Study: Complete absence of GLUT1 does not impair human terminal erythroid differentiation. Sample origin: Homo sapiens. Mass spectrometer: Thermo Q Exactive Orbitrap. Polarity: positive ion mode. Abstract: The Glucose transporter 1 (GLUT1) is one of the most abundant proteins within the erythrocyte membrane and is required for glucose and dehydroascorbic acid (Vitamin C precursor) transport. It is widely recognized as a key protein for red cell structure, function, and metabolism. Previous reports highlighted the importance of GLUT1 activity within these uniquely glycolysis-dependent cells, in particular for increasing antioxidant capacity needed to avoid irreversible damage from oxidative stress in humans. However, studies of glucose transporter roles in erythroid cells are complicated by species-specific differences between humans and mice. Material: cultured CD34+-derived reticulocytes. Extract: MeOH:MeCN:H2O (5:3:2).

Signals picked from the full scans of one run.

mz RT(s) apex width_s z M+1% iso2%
108.0812 40 1.2e5 1 - - -
328.0746 40 1.1e5 2 - - -
526.3605 40 1.1e5 1 - - -
493.9951 40 1.1e5 2 - - -
129.0183 40 1.1e5 1 - - -
158.0924 40 1.1e5 1 - - -
590.1531 40 1.1e5 1 - - -
247.1662 40 1.0e5 1 - - -
188.1154 40 1.0e5 1 - - -
230.9899 40 1.0e5 1 - - -
162.0760 40 9.5e4 2 - - -
487.9872 40 9.3e4 2 - - -
366.0403 40 8.6e4 1 - - -
585.3740 40 8.6e4 2 - - -
95.0861 40 8.1e4 4 - - -
449.9657 40 8.0e4 2 - - -
466.0056 40 7.5e4 1 - - -
208.1178 40 7.3e4 2 - - -
505.9279 40 7.2e4 2 - - -
382.0143 40 6.4e4 2 - - -
200.9747 40 6.3e4 2 - - -
460.1830 40 6.1e4 1 - - -
212.0429 40 6.1e4 10 - - -
304.0661 40 5.9e4 2 - - -
150.0583 40 5.8e4 2 - - -
336.0661 40 5.6e4 2 - - -
356.9567 40 5.3e4 3 - - -
332.9123 40 5.2e4 2 - - -
261.0368 40 5.2e4 4 - - -
433.9918 40 5.0e4 2 - - -
124.0871 40 4.9e4 3 - - -
316.9386 40 4.8e4 2 - - -
525.9429 40 4.4e4 2 - - -
302.1958 40 2.3e5 2 - - -
140.0106 40 2.0e5 4 - - -
124.9376 40 1.9e5 8 - - -
182.9020 40 1.8e5 8 - - -
283.0186 40 1.7e5 7 - - -
323.0110 40 1.6e5 5 - - -
198.8758 40 1.3e5 8 - - -
472.0135 40 1.2e5 2 - - -
450.0314 40 1.1e5 2 - - -
509.9693 40 1.1e5 2 - - -
113.0001 40 9.0e4 6 - - -
192.9871 40 9.0e4 9 - - -
100.9889 40 8.8e4 4 - - -
374.7948 40 8.6e4 5 - - -
381.0463 40 8.3e4 6 - - -
127.0391 40 8.2e4 8 - - -
195.0028 40 8.1e4 8 - - -
320.8651 40 7.5e4 6 - - -
193.0082 40 7.3e4 3 - - -
216.8805 40 7.0e4 4 - - -
316.8363 40 6.7e4 5 - - -
160.9200 40 5.2e4 6 - - -
230.9429 40 4.2e4 6 - - -
372.1006 40 3.8e4 60 - - -
300.8624 41 1.8e5 6 - - -
358.8208 41 1.3e5 5 - - -
336.8390 41 7.9e4 6 - - -
217.1044 41 6.9e4 3 - - -
244.8961 41 4.8e4 6 - - -
163.0603 41 4.5e4 8 - - -
379.2116 41 1.3e5 6 - - -
294.8543 41 7.1e4 6 - - -
216.9847 41 4.0e4 6 - - -
432.7535 41 3.4e4 3 - - -
157.1335 41 3.3e4 4 - - -
374.7476 41 2.8e4 3 - - -
284.8884 42 1.8e5 5 - - -
171.1491 42 1.2e5 80 - - -
342.8471 42 8.2e4 6 - - -
86.0607 42 5.9e4 64 - - -
260.8700 42 5.6e4 5 - - -
148.0425 42 4.2e4 3 - - -
418.7765 42 4.0e4 3 - - -
129.1024 42 3.5e4 9 - - -
98.0606 42 3.4e4 7 - - -
127.0867 42 3.4e4 9 - - -
388.7244 42 3.0e4 3 - - -
166.9342 42 3.0e4 2 - - -
488.6682 42 2.4e4 2 - - -
135.0028 42 1.0e5 4 - - -
352.8128 42 2.6e4 4 - - -
145.0971 43 8.0e4 4 - - -
127.9794 43 2.0e4 5 - - -
160.0967 43 1.8e4 28 - - -
404.8470 43 3.7e4 5 - - -
216.0144 43 1.6e4 3 - - -
382.8651 44 8.3e4 5 - - -
398.8393 44 7.4e4 5 - - -
586.1685 44 3.8e4 6 - - -
253.0079 44 2.4e4 5 - - -
355.0694 44 3.2e4 61 - - -
185.9795 44 1.7e4 4 - - -
117.1025 45 9.2e4 11 - - -
240.9247 45 4.4e4 6 - - -
228.8988 45 1.9e4 10 - - -
267.1563 45 1.9e4 4 - - -
116.1072 45 1.8e4 5 - - -
